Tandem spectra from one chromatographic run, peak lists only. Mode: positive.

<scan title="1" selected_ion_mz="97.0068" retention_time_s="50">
<productMz>97.0121</productMz>
<I>100.0</I>
</scan>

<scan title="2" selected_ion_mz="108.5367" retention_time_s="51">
<productMz>98.0214 87.0049 90.9502</productMz>
<I>100.0 53.4 32.3</I>
</scan>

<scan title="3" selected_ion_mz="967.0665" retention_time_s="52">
<productMz>922.0076 923.0123 228.1826 923.0826 324.9153 683.9336 250.9138 877.6563 789.9772 820.2575 257.9117 868.1942 677.9667 927.3880 728.9401 357.9507 522.8245 769.0773 833.0319 626.7661 391.9434 673.1987 790.0084 431.9572 592.7847 328.1411 598.7578 754.1004 806.6726 918.1065 821.9379 452.9429 789.9937 597.9117 540.7808 921.8510</productMz>
<I>100.0 46.9 41.3 39.2 36.4 36.4 35.0 32.9 30.8 29.4 28.7 26.6 25.9 25.9 25.2 24.5 23.8 23.8 23.8 23.1 22.4 22.4 22.4 21.0 21.0 20.3 20.3 20.3 19.6 19.6 18.9 18.2 18.2 17.5 16.8 16.1</I>
</scan>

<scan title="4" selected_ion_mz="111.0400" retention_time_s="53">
<productMz>99.0132 87.0087</productMz>
<I>100.0 62.2</I>
</scan>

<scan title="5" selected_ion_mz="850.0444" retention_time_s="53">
<productMz>807.9930 850.0439 808.9884 847.9354 478.7401 175.0405 114.9846 393.9136 451.9618 675.9842 154.0885 250.9232 523.9614 441.2993 697.0450 830.5950 808.1293 374.8486 744.9026 813.1503 847.9760 635.9920 747.7267 771.0080 543.9521 529.0109 611.7866 612.8393 653.8885 815.4591 686.7959</productMz>
<I>100.0 85.3 57.4 50.7 47.8 44.8 43.4 37.5 36.8 36.8 36.0 36.0 31.6 30.9 30.9 30.9 24.3 22.8 21.3 21.3 21.3 20.6 20.6 19.8 18.4 17.7 16.2 16.2 16.2 14.7 13.2</I>
</scan>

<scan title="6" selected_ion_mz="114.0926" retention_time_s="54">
<productMz>114.0918 98.0154 95.9715 106.0481</productMz>
<I>100.0 25.3 17.0 7.1</I>
</scan>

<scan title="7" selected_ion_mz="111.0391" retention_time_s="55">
<productMz>98.5140 108.5376 99.0159 98.7431</productMz>
<I>100.0 54.4 35.2 16.8</I>
</scan>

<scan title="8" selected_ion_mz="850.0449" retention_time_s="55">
<productMz>807.9877 675.9859 808.9999 850.0385 245.9414 449.9610 479.9982 540.1109 175.0353 397.1043 470.9818 307.9779 761.8560 564.9739 680.9581 808.1641 305.0023 563.9772 277.9562 584.9651 574.0493 500.9891 829.3068 329.1612 723.9894 804.7261 482.8158 718.7836 821.1519 811.2188 741.9977 809.0573 747.9554</productMz>
<I>100.0 39.4 39.4 34.0 29.1 24.6 24.1 23.6 23.2 22.2 21.2 20.7 20.7 20.2 20.2 19.7 19.2 19.2 18.7 18.2 17.7 16.7 16.3 15.8 15.3 14.3 13.3 13.3 12.8 12.3 6.9 3.9 3.0</I>
</scan>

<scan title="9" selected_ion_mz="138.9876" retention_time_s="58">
<productMz>84.9607 120.9761 121.0350 102.9692 109.8629 111.0412 116.9649</productMz>
<I>100.0 55.1 54.2 39.3 38.3 24.3 21.5</I>
</scan>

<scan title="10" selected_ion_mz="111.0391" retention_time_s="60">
<productMz>98.5138 99.5308 88.0231 90.5241 91.5236 92.9843 98.4331 98.6028 98.8398</productMz>
<I>100.0 57.7 52.1 51.2 43.9 36.6 26.8 26.0 21.9</I>
</scan>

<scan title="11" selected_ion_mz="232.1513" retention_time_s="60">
<productMz>112.0217 131.0679 85.0267 147.0274 213.0578 146.0455 129.9483</productMz>
<I>100.0 76.2 73.0 69.8 50.8 49.2 39.7</I>
</scan>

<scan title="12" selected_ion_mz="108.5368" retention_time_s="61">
<productMz>98.5122 97.5113 96.0104 98.8457 98.6739</productMz>
<I>100.0 47.7 45.5 18.7 15.7</I>
</scan>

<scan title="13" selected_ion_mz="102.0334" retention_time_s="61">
<productMz>88.0230 79.0179 97.0308</productMz>
<I>100.0 52.2 48.5</I>
</scan>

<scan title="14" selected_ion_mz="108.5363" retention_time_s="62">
<productMz>98.5111</productMz>
<I>100.0</I>
</scan>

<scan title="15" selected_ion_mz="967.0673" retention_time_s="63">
<productMz>922.0147 922.9963 328.9626 632.8073 606.9037 851.2959 321.9193 789.7612 656.7280 848.3519 279.9747 317.9297 368.8377 923.1124 772.8967 923.9884 420.9796 563.9674 553.8723 900.1363 789.9770 805.8255 580.9136 677.9935 657.9818 813.9835 870.0927 646.0479 812.7872 838.3818 922.8466 573.8440 902.8879 688.8812 922.3153 874.8548</productMz>
<I>100.0 27.5 23.0 20.1 19.3 19.0 18.6 17.8 17.5 17.5 16.4 16.4 16.0 16.0 15.6 15.2 14.5 14.5 13.8 13.8 13.4 13.4 10.8 10.8 10.0 10.0 10.0 9.7 9.7 9.7 9.7 8.6 7.4 6.3 5.9 5.6</I>
</scan>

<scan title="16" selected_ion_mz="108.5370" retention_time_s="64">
<productMz>98.5106 101.6081 106.5214 96.0065</productMz>
<I>100.0 40.2 27.3 22.2</I>
</scan>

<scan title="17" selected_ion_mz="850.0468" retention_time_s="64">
<productMz>807.9999 451.9550 517.9903 808.9943 543.9731 609.8068 850.0533 793.6604 466.8104 618.1215 370.9599 847.9935 431.9532 675.9813 693.9905 459.0132 770.6439 441.9803 655.9848 263.9519 359.9545 809.9169 472.9424 563.9840 485.9308 813.2072 319.9287 543.9472 653.8837 848.2193 196.9731 543.9565 808.0930 747.0693 791.9252 809.9960</productMz>
<I>100.0 29.2 25.2 24.8 23.0 23.0 22.3 21.5 20.8 20.8 20.4 20.4 19.0 18.6 18.2 16.8 16.4 15.7 15.3 15.0 15.0 14.6 13.1 13.1 12.8 12.8 12.4 12.4 12.4 12.4 12.0 11.3 11.3 10.9 10.2 10.2</I>
</scan>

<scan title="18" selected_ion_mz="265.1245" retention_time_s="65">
<productMz>162.0266 248.0959 249.1598 145.0647 265.1238 144.0130 168.0989</productMz>
<I>100.0 91.9 56.2 54.4 53.6 46.4 5.4</I>
</scan>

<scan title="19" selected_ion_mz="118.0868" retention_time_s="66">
<productMz>118.0863 118.1050 118.0380 116.9542</productMz>
<I>100.0 21.1 12.6 2.5</I>
</scan>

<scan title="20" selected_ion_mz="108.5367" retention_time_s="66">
<productMz>77.0197 87.0013</productMz>
<I>100.0 64.9</I>
</scan>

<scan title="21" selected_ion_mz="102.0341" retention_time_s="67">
<productMz>88.0246 79.0197 97.0319</productMz>
<I>100.0 80.7 71.6</I>
</scan>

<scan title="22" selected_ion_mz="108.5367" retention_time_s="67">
<productMz>98.5110 98.4528 88.5115 87.0012 105.0151 97.9997 98.6428 98.6601 98.6008 87.3558</productMz>
<I>100.0 63.4 60.4 50.4 41.2 35.9 25.2 16.0 13.0 9.9</I>
</scan>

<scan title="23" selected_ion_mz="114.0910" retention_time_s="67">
<productMz>114.0903</productMz>
<I>100.0</I>
</scan>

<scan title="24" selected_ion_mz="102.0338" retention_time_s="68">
<productMz>88.0224 79.0179</productMz>
<I>100.0 96.3</I>
</scan>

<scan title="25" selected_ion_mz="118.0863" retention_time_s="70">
<productMz>118.0871 101.0238</productMz>
<I>100.0 24.3</I>
</scan>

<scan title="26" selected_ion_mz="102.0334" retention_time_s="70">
<productMz>97.0300 88.0241 100.0312</productMz>
<I>100.0 85.7 22.2</I>
</scan>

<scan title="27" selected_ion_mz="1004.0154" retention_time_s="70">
<productMz>943.9958 553.7604 822.2744 907.0569 469.7874 816.5952 927.8242 352.8315 760.7863 690.1397 861.8448 594.1215 726.8003 944.9788 669.8607 385.2307 480.4250 946.7762 572.7402 945.0353 920.2644 741.9868 949.1878 894.1588 859.6344 292.2442 691.0278</productMz>
<I>100.0 35.3 34.1 33.5 31.7 29.9 27.0 25.8 25.1 24.0 24.0 22.8 22.8 22.2 20.4 19.2 19.2 18.6 17.4 16.2 15.6 14.4 13.2 9.6 9.0 7.8 3.6</I>
</scan>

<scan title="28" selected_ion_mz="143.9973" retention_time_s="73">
<productMz>111.0349 128.0201</productMz>
<I>100.0 94.0</I>
</scan>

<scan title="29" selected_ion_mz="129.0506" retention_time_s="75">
<productMz>129.0546 115.5202 89.5074 111.0412 95.0292</productMz>
<I>100.0 43.8 41.5 40.0 30.8</I>
</scan>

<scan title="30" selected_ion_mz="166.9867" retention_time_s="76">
<productMz>130.9678 89.0754 131.0679 149.0810 151.0964 166.9872 148.9718 149.9391 134.9817 150.0145 133.0325</productMz>
<I>100.0 81.8 65.5 58.2 58.2 50.9 45.5 41.8 23.6 21.8 16.4</I>
</scan>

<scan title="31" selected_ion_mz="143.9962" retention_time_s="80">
<productMz>127.0727 111.0328 125.0572 103.0842 98.9525</productMz>
<I>100.0 94.7 79.0 67.1 65.8</I>
</scan>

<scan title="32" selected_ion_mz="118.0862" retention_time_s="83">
<productMz>118.0853 117.0638 116.9627 118.1914 118.2951</productMz>
<I>100.0 29.6 5.9 5.9 5.4</I>
</scan>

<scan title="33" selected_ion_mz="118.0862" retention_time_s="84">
<productMz>118.0871 77.3411</productMz>
<I>100.0 3.5</I>
</scan>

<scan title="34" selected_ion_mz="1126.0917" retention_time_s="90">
<productMz>205.0974 188.0700 921.6761 922.0077 156.9843 206.1079 460.1256 283.1137 944.0035 189.0990 139.8873 896.4786 791.0081 922.1227 590.7924 478.9534 947.2657 969.6491 738.1795 639.0491 722.8986 926.9161 983.7708 1081.0378 677.9733 869.2608 924.0253 603.9888</productMz>
<I>100.0 60.4 34.3 30.2 23.7 22.0 22.0 21.2 20.8 20.4 19.6 19.2 18.8 18.0 17.1 16.7 16.7 16.3 15.5 15.1 14.3 14.3 13.5 12.7 12.2 10.2 9.4 5.3</I>
</scan>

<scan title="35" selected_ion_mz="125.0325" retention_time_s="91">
<productMz>124.0862 125.0283 124.9994 125.0683</productMz>
<I>100.0 70.6 50.4 39.5</I>
</scan>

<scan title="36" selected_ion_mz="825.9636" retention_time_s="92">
<productMz>825.9589 581.9331 355.9075 337.9178 252.9300 693.9518 201.9169 400.9879 263.9066 694.3499 488.8844 175.0299 719.1936 150.0145 255.7898 469.9380 753.1834 259.9109 822.9982 582.9183 228.9670 816.6346 354.9256 311.0098 340.9100 750.8665 559.9290 710.3604</productMz>
<I>100.0 58.3 54.3 45.7 44.9 40.9 39.4 37.0 34.6 33.9 33.1 31.5 30.7 29.1 29.1 29.1 29.1 26.8 25.2 24.4 23.6 23.6 22.8 20.5 15.0 15.0 14.2 9.4</I>
</scan>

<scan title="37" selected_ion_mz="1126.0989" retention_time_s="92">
<productMz>188.0703 205.0952 790.0125 206.1007 124.8794 923.0003 922.0093 247.9342 174.8563 189.0278 689.0741 675.9865 221.0885 1057.4989 816.7195 87.0531 982.2366 189.0743 301.1363 926.5945 1031.8368 707.8509 249.0561 548.0814 677.9727 1043.9989 749.9622 850.8956 939.4860 339.9525 1100.9983 924.0004 925.1125 1105.1116 192.8819 206.0764</productMz>
<I>100.0 95.7 32.6 29.6 25.2 24.6 23.6 22.3 20.9 20.3 19.9 18.9 17.6 17.6 16.6 15.9 15.6 15.3 15.3 14.3 14.3 13.6 13.3 13.3 13.0 13.0 12.3 12.0 12.0 11.0 11.0 10.6 10.6 10.0 9.6 9.3</I>
</scan>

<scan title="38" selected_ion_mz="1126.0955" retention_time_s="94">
<productMz>205.0970 188.0696 922.0179 206.0992 923.0192 117.9883 971.4752 789.9565 872.0756 199.0205 142.0728 202.9746 146.0551 928.8226 565.9612 924.5985 229.9154 810.0123 948.8500 803.1864 1119.9642 969.3386 969.5367 938.0423 588.7930 771.8633 779.2042 915.4152 791.5553 995.9471 207.8151 793.8389 925.6022 922.1520 501.4425</productMz>
<I>100.0 96.4 43.6 42.2 29.3 28.4 28.0 26.7 24.9 24.0 23.6 22.2 20.4 19.1 18.7 18.2 17.3 17.3 16.9 16.4 14.2 13.3 12.9 12.4 12.0 11.6 11.6 9.3 8.0 7.6 6.7 5.3 5.3 4.4 2.7</I>
</scan>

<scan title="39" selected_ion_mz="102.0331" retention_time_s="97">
<productMz>88.0214 84.0798 97.0280 79.0161</productMz>
<I>100.0 86.0 79.1 75.6</I>
</scan>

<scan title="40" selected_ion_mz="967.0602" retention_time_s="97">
<productMz>922.0038 249.2696 175.0405 562.7125 923.0259 789.9927 717.4248 563.9521 183.0950 276.9726 565.9586 362.8719 228.9099 921.6396 545.9848 242.9668 651.0044 356.9622 677.9627 300.9674 926.8250 474.9287 641.8561 924.9619 768.0302 567.5092 613.0165</productMz>
<I>100.0 46.1 35.4 33.2 33.2 30.9 28.7 28.1 27.5 26.4 26.4 24.7 21.4 20.8 20.2 19.1 18.5 17.4 16.3 14.6 14.6 13.5 11.2 10.7 10.1 7.9 3.4</I>
</scan>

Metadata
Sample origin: Homo sapiens
Mass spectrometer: maXis
Method: C18 positive ESI, maXis Q-TOF
Clinical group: healthy
Material: skin swab, Armpit
Treatment: no beauty products
Time: week 1.5
Study: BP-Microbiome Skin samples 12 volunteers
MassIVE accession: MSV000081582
